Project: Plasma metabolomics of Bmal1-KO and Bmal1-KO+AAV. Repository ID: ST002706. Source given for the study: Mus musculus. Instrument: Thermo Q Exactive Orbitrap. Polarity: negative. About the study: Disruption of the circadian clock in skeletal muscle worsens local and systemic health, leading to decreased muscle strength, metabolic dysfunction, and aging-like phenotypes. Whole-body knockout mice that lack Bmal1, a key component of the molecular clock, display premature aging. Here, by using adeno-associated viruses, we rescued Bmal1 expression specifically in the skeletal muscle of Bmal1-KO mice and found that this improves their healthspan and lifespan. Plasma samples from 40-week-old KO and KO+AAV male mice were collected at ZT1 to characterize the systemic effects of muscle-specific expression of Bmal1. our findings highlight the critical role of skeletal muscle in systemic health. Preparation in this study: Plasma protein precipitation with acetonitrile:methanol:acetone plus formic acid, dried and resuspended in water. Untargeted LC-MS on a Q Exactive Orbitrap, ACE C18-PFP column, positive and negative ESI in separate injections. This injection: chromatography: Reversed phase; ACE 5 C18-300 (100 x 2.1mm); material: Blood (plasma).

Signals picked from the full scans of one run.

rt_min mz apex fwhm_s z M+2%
9.56 336.997 2.9e5 3 1 3
9.56 425.034 2.4e5 2 1 11
9.56 79.956 2.1e5 3 - -
9.56 485.106 1.8e5 2 1 -
9.56 286.000 1.1e5 4 - -
9.56 313.036 1.0e5 4 1 -
9.56 330.980 9.6e4 2 1 -
9.57 258.981 1.2e5 3 1 33
9.57 197.082 1.1e5 3 - -
9.57 299.005 1.1e5 3 1 -
9.58 160.842 7.1e5 1 - -
9.58 162.839 6.3e5 1 - -
9.58 180.899 2.4e5 1 - -
9.58 170.871 2.2e5 1 - -
9.58 164.836 2.1e5 1 - -
9.58 126.881 1.8e5 1 - -
9.58 172.868 1.6e5 1 - -
9.58 136.910 1.2e5 1 - -
9.58 128.878 1.0e5 1 - -
9.58 102.948 1.0e5 2 - -
9.58 258.916 9.6e4 1 - -
9.59 231.931 1.7e5 3 1 -
9.59 956.483 1.6e5 3 1 19
9.59 262.025 9.1e4 3 1 38
9.59 160.077 4.8e5 3 1 -
9.59 275.095 2.8e5 3 1 4
9.59 340.041 1.4e5 3 1 -
9.60 263.128 1.6e5 3 1 -
9.60 254.101 1.4e5 3 1 -
9.62 612.330 5.6e5 3 2 -
9.62 200.093 2.2e5 4 1 -
9.62 365.033 9.5e4 3 1 -
9.62 245.139 8.7e4 4 1 -
9.63 157.012 3.7e5 36 - -
9.64 237.124 4.0e5 3 1 4
9.65 319.121 1.6e5 3 1 -
9.65 178.051 1.1e5 3 - -
9.65 160.842 8.8e4 1 - -
9.65 245.093 2.3e5 3 1 -
9.66 173.082 1.5e5 4 1 -
